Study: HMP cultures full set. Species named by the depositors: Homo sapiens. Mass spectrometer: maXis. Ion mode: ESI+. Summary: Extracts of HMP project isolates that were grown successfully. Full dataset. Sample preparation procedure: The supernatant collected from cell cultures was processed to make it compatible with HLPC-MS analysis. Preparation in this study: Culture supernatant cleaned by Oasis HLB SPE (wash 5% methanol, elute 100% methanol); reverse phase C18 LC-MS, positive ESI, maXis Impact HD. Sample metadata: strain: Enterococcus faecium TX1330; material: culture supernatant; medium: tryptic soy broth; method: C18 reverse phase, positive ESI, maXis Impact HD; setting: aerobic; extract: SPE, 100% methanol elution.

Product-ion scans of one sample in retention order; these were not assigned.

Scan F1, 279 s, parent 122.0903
79.047:5 93.062:2 105.063:100 106.066:13 110.007:2 122.090:19

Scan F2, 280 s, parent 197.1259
74.922:21 76.919:6 98.053:30 125.106:6 132.092:7 135.086:7 141.130:8 143.988:6 152.105:7 153.028:6 154.070:7 156.957:7 169.112:10 169.133:20 174.968:19 195.051:9 197.124:100

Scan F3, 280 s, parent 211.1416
84.955:2 86.088:15 94.931:3 98.052:4 118.907:2 132.953:2 138.121:5 154.072:2 155.069:5 155.149:5 168.134:3 182.019:3 183.145:6 186.985:3 191.057:5 193.016:3 211.140:100

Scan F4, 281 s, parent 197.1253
81.020:17 84.074:5 114.967:9 115.941:9 123.036:11 124.098:17 141.140:11 143.969:6 155.071:7 197.126:100

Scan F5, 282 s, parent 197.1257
84.077:6 98.052:5 99.062:5 100.071:8 124.103:4 127.081:6 134.915:7 154.061:5 154.089:5 169.131:10 176.073:5 197.126:100

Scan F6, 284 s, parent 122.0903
77.032:2 79.045:4 103.047:2 105.034:3 105.063:100 106.067:10 106.936:2 110.029:4 122.090:32

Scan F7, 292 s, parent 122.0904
79.046:3 98.979:2 103.047:8 104.052:2 105.062:100 106.067:11 122.089:34

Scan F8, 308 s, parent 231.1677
86.089:100 105.058:7 107.042:3 110.064:5 116.062:5 118.079:5 118.939:5 156.073:4 172.933:3 174.009:4 175.113:6 181.085:4 183.097:5 185.152:6 219.884:3 229.179:4 231.171:25

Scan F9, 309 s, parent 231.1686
82.022:10 86.088:100 118.078:10 130.993:14 185.161:7 190.045:11 195.177:5 199.971:7

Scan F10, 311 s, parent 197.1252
84.073:17 91.047:8 98.055:7 126.963:12 133.959:9 136.043:9 153.068:21 167.997:9 169.128:8 180.105:16 190.959:21 192.019:11 197.127:100

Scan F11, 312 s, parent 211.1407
86.091:9 87.089:8 114.076:7 125.064:5 137.103:4 138.122:20 143.991:13 152.105:5 153.059:5 154.073:9 167.021:6 168.095:5 178.015:8 193.060:7 211.142:100

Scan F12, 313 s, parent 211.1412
86.088:26 98.051:3 114.086:4 125.977:3 129.973:6 131.988:5 138.121:4 138.140:4 143.990:3 153.061:3 155.148:8 161.120:6 168.946:6 183.144:4 185.152:6 186.013:4 186.975:4 193.019:5 194.140:5 211.140:100

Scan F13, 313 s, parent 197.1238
98.053:8 119.943:9 140.942:8 143.057:9 154.068:13 158.026:13 167.904:6 171.101:8 197.126:100

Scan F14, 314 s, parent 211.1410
86.088:13 98.052:18 113.070:4 121.068:3 125.981:4 149.942:3 153.059:4 154.069:5 155.149:4 159.071:3 162.003:3 175.110:5 183.148:3 185.164:3 186.023:5 211.140:100

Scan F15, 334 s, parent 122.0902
79.046:4 103.045:4 105.062:100 106.066:11 122.090:19

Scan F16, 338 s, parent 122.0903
79.045:3 105.063:100 106.067:10 122.090:26

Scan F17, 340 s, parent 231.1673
86.016:10 86.088:100 91.049:10 103.006:13 115.007:12 118.079:9 149.066:11 166.024:10 190.893:10 197.126:13 213.077:11 213.119:5 213.963:15 225.067:19 231.166:20

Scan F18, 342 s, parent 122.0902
79.044:4 105.062:100 106.068:15 122.092:30

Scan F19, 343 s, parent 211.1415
86.088:3 98.055:8 113.064:7 114.082:4 120.981:8 138.114:7 143.994:5 153.062:10 154.071:9 155.081:4 155.154:9 158.937:9 174.011:3 183.150:12 185.149:6 191.083:6 194.123:5 211.141:100

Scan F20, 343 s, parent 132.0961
86.089:100 97.016:12 99.502:11 108.513:5

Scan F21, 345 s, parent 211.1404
86.087:24 98.060:3 100.070:6 127.094:4 143.991:4 154.064:3 155.072:7 155.973:6 164.996:6 166.093:4 168.143:9 169.021:3 178.087:4 183.135:6 186.020:3 189.083:9 193.040:5 207.056:4 211.141:100

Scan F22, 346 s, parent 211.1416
84.954:5 86.091:11 116.002:7 129.976:5 138.102:6 138.123:7 149.003:5 153.064:5 170.101:7 182.115:7 183.143:4 187.032:6 211.141:100

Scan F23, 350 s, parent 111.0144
78.992:7 86.996:21 87.995:48 88.992:9 96.002:7 97.002:98 98.002:33 100.001:13 106.007:100 107.002:10

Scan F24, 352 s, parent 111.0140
86.997:33 87.996:100 88.079:5 89.001:16 91.004:15 97.001:51 98.000:16 99.000:16 100.987:10 106.009:23 107.008:20 109.010:18

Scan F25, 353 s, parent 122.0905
105.062:100 106.066:11 122.090:18

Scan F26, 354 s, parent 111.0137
77.992:14 78.990:15 86.934:11 86.995:66 88.001:24 89.994:14 96.001:11 97.003:100 98.000:16 103.937:5 106.008:58 109.009:25

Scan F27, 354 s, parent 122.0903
79.046:10 80.042:2 95.043:2 105.063:100 106.066:4 122.090:11

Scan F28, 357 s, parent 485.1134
138.967:1 154.984:2 184.949:1 210.833:1 223.077:2 224.058:1 225.054:1 226.038:1 229.096:2 229.152:1 251.939:2 283.053:1 287.004:1 299.060:2 303.068:1 315.065:1 316.981:2 319.936:2 334.938:2 351.818:1 354.951:1 360.048:2 365.911:2 383.921:2 401.308:1 404.932:1 416.950:1 418.291:2 437.271:1 449.149:1 450.757:1 451.847:2 458.920:1 462.905:2 465.975:1 485.115:100

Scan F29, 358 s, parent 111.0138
86.992:16 88.015:9 88.994:12 93.017:10 96.008:12 97.002:100 98.000:9 100.007:5 105.006:4 106.007:42 107.007:12 109.013:21

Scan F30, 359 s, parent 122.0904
79.045:2 79.998:3 80.041:3 102.119:2 103.047:5 105.063:100 106.065:10 122.089:21

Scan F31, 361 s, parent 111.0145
86.995:11 87.994:8 96.003:30 97.003:100 98.000:37 99.985:8 106.006:29 107.005:7

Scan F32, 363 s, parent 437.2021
136.069:18 183.146:6 184.945:11 187.107:7 203.098:100 205.100:4 207.106:16 217.079:6 250.979:5 281.161:6 291.192:9 342.316:7 345.101:4 366.161:6 371.019:7 381.109:7 393.960:7 396.975:6 411.239:6 428.986:5

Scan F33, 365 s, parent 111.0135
78.956:5 86.998:10 87.996:34 88.994:19 91.955:6 92.994:6 96.000:8 97.003:100 98.000:24 106.004:21 107.010:10 108.001:7 109.007:5

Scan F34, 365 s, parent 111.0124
86.996:5 87.995:34 96.953:4 97.001:100 97.999:14 100.009:16 106.006:24 106.135:3 107.999:12

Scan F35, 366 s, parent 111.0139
87.995:56 88.999:18 96.897:33 97.002:87 98.001:51 99.000:25 100.009:53 105.007:15 106.009:100 106.121:13

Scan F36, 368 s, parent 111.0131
78.991:19 82.058:14 86.997:26 87.073:14 87.996:71 88.994:42 93.011:13 96.003:15 97.002:100 97.095:12 98.001:22 100.005:14 105.857:11 106.007:81 107.005:12 109.011:24

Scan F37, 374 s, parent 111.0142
87.997:60 88.995:71 97.002:100 98.000:44 100.005:26 106.005:56 107.005:87 109.013:18

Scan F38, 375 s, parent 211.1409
86.086:3 98.054:15 114.087:4 127.081:6 130.998:7 136.124:3 183.147:4 185.165:3 194.190:4 211.143:100

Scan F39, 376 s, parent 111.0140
78.985:8 86.996:22 87.998:49 88.996:11 90.936:6 90.999:14 92.991:10 97.001:100 98.001:22 100.007:19 101.012:9 106.006:63 107.005:36

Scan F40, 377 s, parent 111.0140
78.993:8 87.996:51 95.999:9 97.002:100 97.996:12 102.951:7 106.008:75 107.000:4
